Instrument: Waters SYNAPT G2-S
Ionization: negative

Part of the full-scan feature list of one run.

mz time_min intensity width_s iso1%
215.103 1.79 1.0e4 20 -
197.045 1.79 9.5e3 17 -
108.021 1.79 6.1e3 37 -
270.109 1.79 5.0e3 21 -
359.054 1.79 3.4e3 20 -
291.017 1.79 3.3e3 29 -
287.076 1.79 2.4e3 17 -
227.997 1.84 4.4e4 20 9
329.086 1.84 1.2e4 20 -
301.055 1.84 1.1e4 17 -
220.976 1.84 6.3e3 17 -
173.082 1.84 3.4e3 33 -
147.066 1.84 2.6e3 20 -
381.012 1.84 2.5e3 28 -
345.081 1.84 2.0e3 20 -
195.053 1.93 6.4e5 12 -
303.072 1.93 7.5e4 12 -
218.997 1.93 6.5e4 16 8
278.070 1.93 2.7e4 12 -
232.976 1.93 2.0e4 16 -
393.103 1.93 1.9e4 12 -
137.024 1.93 1.9e4 16 -
279.099 1.93 1.6e4 16 -
357.082 1.93 1.1e4 16 18
153.019 1.93 6.6e3 16 -
249.007 1.93 6.6e3 16 -
148.041 1.93 6.2e3 20 -
131.035 1.93 3.9e3 25 -
124.040 1.93 3.5e3 24 -
124.016 1.93 3.3e3 16 -
246.008 1.93 2.8e3 16 -
300.072 1.93 2.2e3 29 -
161.046 1.93 2.0e3 17 -
367.015 1.93 1.9e3 49 -
246.992 1.98 1.7e5 17 8
233.012 1.98 5.3e4 17 9
167.035 1.98 2.7e4 17 -
543.134 1.98 1.7e4 25 27
343.066 1.98 1.4e4 20 -
369.082 1.98 1.4e4 17 -
113.024 1.98 1.1e4 44 -
353.088 1.98 8.0e3 16 -
227.104 1.98 8.0e3 12 -
123.045 1.98 7.4e3 17 -
343.103 1.98 6.5e3 17 -
401.108 1.98 6.1e3 17 21
153.056 1.98 5.2e3 25 -
415.123 1.98 4.4e3 29 -
204.031 1.98 4.3e3 12 -
335.044 1.98 3.8e3 20 -
365.049 1.98 3.8e3 25 -
389.108 1.98 3.5e3 24 -
277.039 1.98 3.0e3 25 -
565.116 1.98 2.5e3 25 -
411.090 1.98 2.1e3 29 -
415.087 1.98 1.9e3 20 -
194.046 2.04 5.1e5 20 -
204.981 2.04 4.8e5 12 -
375.129 2.04 2.6e5 16 14
150.056 2.04 1.6e5 16 -
125.024 2.04 5.1e4 12 -
224.056 2.04 2.4e4 20 -
258.992 2.04 2.2e4 20 -
230.997 2.04 1.3e4 16 -
413.109 2.04 1.3e4 16 22
397.112 2.04 1.2e4 25 -
363.164 2.04 1.1e4 24 -
230.013 2.04 1.0e4 29 -
399.092 2.04 8.2e3 16 -
165.019 2.04 4.3e3 12 -
162.022 2.04 3.0e3 34 -
417.175 2.04 3.0e3 36 -
429.102 2.04 2.9e3 32 -
288.054 2.04 2.9e3 20 -
258.043 2.04 2.8e3 29 -
180.067 2.04 2.4e3 20 -
145.050 2.04 2.4e3 25 -
419.191 2.04 2.2e3 16 -
443.117 2.04 2.0e3 37 -
188.986 2.13 2.5e6 17 -
109.029 2.13 3.4e5 13 -
300.018 2.13 2.1e5 17 -
121.030 2.13 1.1e5 17 -
303.017 2.13 5.8e4 17 -
223.061 2.13 3.9e4 17 -
305.033 2.13 2.0e4 17 -
317.033 2.13 1.8e4 20 -
137.061 2.13 1.1e4 13 -
403.196 2.13 1.1e4 13 -
285.145 2.13 1.1e4 12 -
285.061 2.13 6.4e3 20 -
119.051 2.13 5.7e3 24 -
465.102 2.13 5.7e3 17 -
261.044 2.13 5.1e3 17 -
347.097 2.13 4.3e3 16 -
211.061 2.13 3.9e3 20 -
387.128 2.13 3.0e3 25 -
453.103 2.13 2.2e3 17 -
261.007 2.19 8.2e5 17 8
273.007 2.19 2.7e5 17 -
